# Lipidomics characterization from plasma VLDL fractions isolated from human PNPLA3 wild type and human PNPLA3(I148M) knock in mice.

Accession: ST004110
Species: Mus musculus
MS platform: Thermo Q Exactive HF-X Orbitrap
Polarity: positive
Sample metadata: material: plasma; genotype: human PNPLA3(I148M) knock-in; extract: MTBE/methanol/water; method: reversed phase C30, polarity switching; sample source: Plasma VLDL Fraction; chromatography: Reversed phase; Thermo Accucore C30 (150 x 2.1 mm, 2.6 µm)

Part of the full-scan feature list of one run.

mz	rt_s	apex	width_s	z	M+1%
542.4267	1252	1.9e5	34	-	-
269.1605	1253	2.1e5	17	-	-
211.1443	1253	1.5e5	7	-	-
218.1081	1254	1.9e5	22	-	-
637.6247	1254	1.9e5	10	-	-
365.1923	1254	1.7e5	13	-	-
217.1201	1254	1.4e5	4	-	-
771.6687	1255	2.6e5	11	-	-
469.3933	1255	1.9e5	15	-	-
752.5212	1255	3.0e5	18	-	-
285.1671	1255	2.8e5	37	-	-
279.0933	1255	2.7e5	104	-	-
325.1983	1255	2.1e5	12	-	-
240.1083	1255	1.8e5	11	-	-
271.1763	1255	1.7e5	10	-	-
341.1567	1255	1.5e5	7	-	-
229.1547	1256	4.9e5	378	-	-
943.7199	1256	4.7e5	7	1	73
230.6913	1256	4.5e5	5	-	-
1007.8635	1256	3.6e5	17	-	-
230.6986	1256	3.3e5	5	-	-
388.2541	1256	3.1e5	91	-	-
230.9422	1256	3.0e5	4	-	-
272.1548	1256	2.6e5	18	-	-
283.1872	1256	2.2e5	14	-	-
230.9492	1256	2.2e5	4	-	-
232.1544	1256	2.1e5	4	-	-
343.2242	1256	2.0e5	15	-	-
453.3251	1256	1.8e5	16	-	-
227.1002	1257	3.2e5	15	-	-
282.1176	1257	1.9e5	13	-	-
717.7239	1257	1.8e5	9	-	-
323.1453	1258	2.1e5	10	-	-
212.1394	1258	1.7e5	13	-	-
329.1569	1258	1.7e5	11	-	-
369.2978	1258	1.7e5	14	-	-
286.2376	1258	1.4e5	8	-	-
279.1813	1259	2.4e5	19	-	-
719.6507	1259	2.2e5	10	-	-
979.7727	1260	3.4e5	4	-	-
409.3121	1260	3.1e5	188	-	-
957.8233	1260	2.8e5	4	-	-
269.1971	1260	2.4e5	16	-	-
219.1450	1260	2.2e5	17	-	-
766.7181	1260	2.1e5	14	-	-
679.6350	1260	2.1e5	12	-	-
659.6051	1260	2.1e5	6	-	-
329.1936	1260	1.9e5	13	-	-
297.1670	1260	1.5e5	10	-	-
931.8090	1261	4.5e5	5	1	74
406.3291	1261	3.9e5	249	-	-
299.1097	1261	3.7e5	16	-	-
709.6134	1261	3.6e5	17	-	-
276.1067	1261	3.6e5	121	-	-
685.4361	1261	3.5e5	14	-	-
213.1097	1261	2.9e5	19	-	-
281.1221	1261	2.9e5	149	-	-
390.2978	1261	2.1e5	12	-	-
406.3108	1261	2.1e5	5	-	-
761.6718	1261	1.8e5	13	-	-
408.3321	1261	1.8e5	7	-	-
444.3234	1261	1.6e5	8	-	-
210.0985	1261	1.6e5	13	-	-
369.3514	1262	4.6e5	6	-	-
413.2661	1262	4.5e5	16	-	-
839.7107	1262	4.4e5	5	1	59
691.6734	1262	3.4e5	12	-	-
266.1726	1262	2.9e5	16	-	-
680.5786	1262	2.6e5	16	-	-
255.2179	1262	1.9e5	12	-	-
591.5651	1262	1.6e5	7	-	-
432.2805	1262	1.4e5	14	-	-
215.0791	1263	3.6e5	224	-	-
989.8642	1263	3.4e5	9	1	50
269.0645	1263	2.7e5	16	-	-
744.6741	1263	1.7e5	5	-	-
376.3186	1264	4.6e5	15	-	-
955.7698	1264	3.7e5	10	-	-
374.3029	1264	3.6e5	18	-	-
365.1360	1264	2.8e5	18	-	-
221.1758	1264	1.8e5	7	-	-
311.2557	1264	1.6e5	10	-	-
905.7934	1264	1.6e5	4	-	-
770.6906	1264	2.3e5	9	-	-
356.2853	1264	1.9e5	6	-	-
517.2565	1265	3.8e5	18	-	-
283.1757	1265	3.5e5	323	-	-
726.6107	1265	2.5e5	16	-	-
283.2129	1265	2.1e5	194	-	-
406.2930	1265	1.9e5	13	-	-
740.5773	1265	1.6e5	5	-	-
919.7167	1266	3.9e5	5	-	-
689.6925	1266	2.1e5	18	-	-
977.8337	1267	3.7e5	6	-	-
267.2179	1267	3.5e5	187	-	-
746.6600	1267	3.3e5	14	-	-
279.1063	1267	2.7e5	149	-	-
224.6916	1267	2.5e5	4	-	-
1022.8585	1267	2.2e5	6	-	-
224.6982	1267	2.2e5	3	-	-
600.4684	1267	2.1e5	12	-	-
244.1405	1267	2.0e5	6	-	-
319.1724	1268	4.3e5	298	-	-
333.1881	1269	4.9e5	257	-	-
239.0799	1269	3.7e5	6	-	-
308.2431	1269	2.9e5	14	-	-
619.5964	1269	2.2e5	19	-	-
393.3326	1270	4.8e5	4	-	-
363.3100	1270	4.6e5	6	-	-
617.6344	1270	3.8e5	31	-	-
713.6558	1270	3.5e5	29	-	-
647.6273	1270	3.4e5	18	-	-
319.2840	1270	3.4e5	6	-	-
245.1177	1270	3.0e5	6	-	-
205.0748	1270	2.4e5	62	-	-
219.0861	1270	1.9e5	11	-	-
505.5090	1271	3.5e5	11	-	-
207.1603	1271	3.2e5	402	-	-
345.1883	1271	3.1e5	30	-	-
362.1508	1271	4.5e5	478	-	-
665.6005	1271	3.7e5	11	-	-
265.0907	1271	3.4e5	32	-	-
249.1706	1271	3.1e5	7	-	-
521.5053	1272	3.7e5	264	-	-
344.2278	1272	3.7e5	232	-	-
533.5406	1272	2.4e5	21	-	-
229.1658	1273	3.2e5	11	-	-
201.1597	1273	3.2e5	19	-	-
359.1673	1274	4.2e5	63	-	-
686.6558	1274	4.1e5	11	-	-
339.0514	1274	4.1e5	25	-	-
452.3577	1274	3.5e5	7	-	-
874.3156	1275	4.5e5	5	-	-
229.1992	1275	3.9e5	308	-	-
354.3364	1275	3.6e5	29	-	-
259.1400	1275	3.4e5	58	-	-
224.1756	1276	4.7e5	18	-	-
993.7830	1276	4.0e5	5	-	-
717.6145	1276	3.7e5	19	-	-
244.1655	1277	3.9e5	84	-	-
268.1021	1277	3.6e5	25	-	-
213.0982	1277	3.4e5	74	-	-
295.2490	1277	2.7e5	6	-	-
891.8131	1277	4.8e5	9	-	-
203.1389	1277	4.6e5	17	-	-
729.6569	1277	4.5e5	283	-	-
393.3326	1277	3.4e5	37	-	-
637.6251	1277	3.0e5	24	-	-
248.1352	1277	2.9e5	9	-	-
869.6997	1278	4.9e5	4	-	-
255.1449	1278	2.7e5	17	-	-
617.6347	1279	3.8e5	20	-	-
551.5036	1279	3.3e5	3	-	-
420.3318	1279	2.4e5	13	-	-
373.1830	1279	1.8e5	6	-	-
527.4352	1280	3.3e5	72	-	-
510.4044	1280	2.5e5	19	-	-
272.1547	1281	3.2e5	17	-	-
249.1558	1281	2.6e5	106	-	-
269.1604	1281	2.2e5	20	-	-
475.3935	1281	2.2e5	11	-	-
430.3642	1281	1.9e5	14	-	-
496.3843	1282	2.3e5	18	-	-
638.6276	1282	1.9e5	7	-	-
309.1304	1282	1.9e5	12	-	-
232.1545	1282	1.9e5	16	-	-
215.0791	1283	3.7e5	18	-	-
367.3362	1283	3.3e5	6	-	-
385.3465	1284	2.8e5	4	-	-
728.6186	1284	2.7e5	3	-	-
794.7010	1284	2.4e5	3	-	-
299.1097	1284	3.4e5	19	-	-
887.7907	1284	3.3e5	9	-	-
293.2698	1284	2.4e5	19	-	-
227.0702	1284	1.7e5	15	-	-
222.1713	1284	1.5e5	11	-	-
283.2244	1285	2.9e5	19	-	-
934.8272	1285	2.3e5	4	-	-
231.1200	1285	2.2e5	15	-	-
325.1982	1285	2.1e5	14	-	-
272.9696	1285	1.7e5	17	-	-
457.2771	1285	1.6e5	14	-	-
425.2871	1285	1.6e5	10	-	-
297.1671	1285	1.5e5	5	-	-
841.7257	1286	4.0e5	5	1	54
1021.8570	1286	3.9e5	5	-	-
986.8915	1286	2.8e5	19	-	-
668.6181	1286	1.8e5	7	-	-
213.1097	1287	4.3e5	21	-	-
365.1359	1287	2.9e5	26	-	-
329.1933	1287	2.0e5	14	-	-
295.2491	1287	1.7e5	9	-	-
685.4361	1288	3.4e5	14	1	51
759.6732	1288	3.3e5	16	-	-
233.0786	1288	3.2e5	90	-	-
979.8503	1288	3.0e5	19	-	-
799.6504	1288	2.6e5	5	-	-
1002.8487	1288	2.5e5	4	-	-
761.6718	1288	2.4e5	14	-	-
939.8206	1288	2.0e5	4	-	-
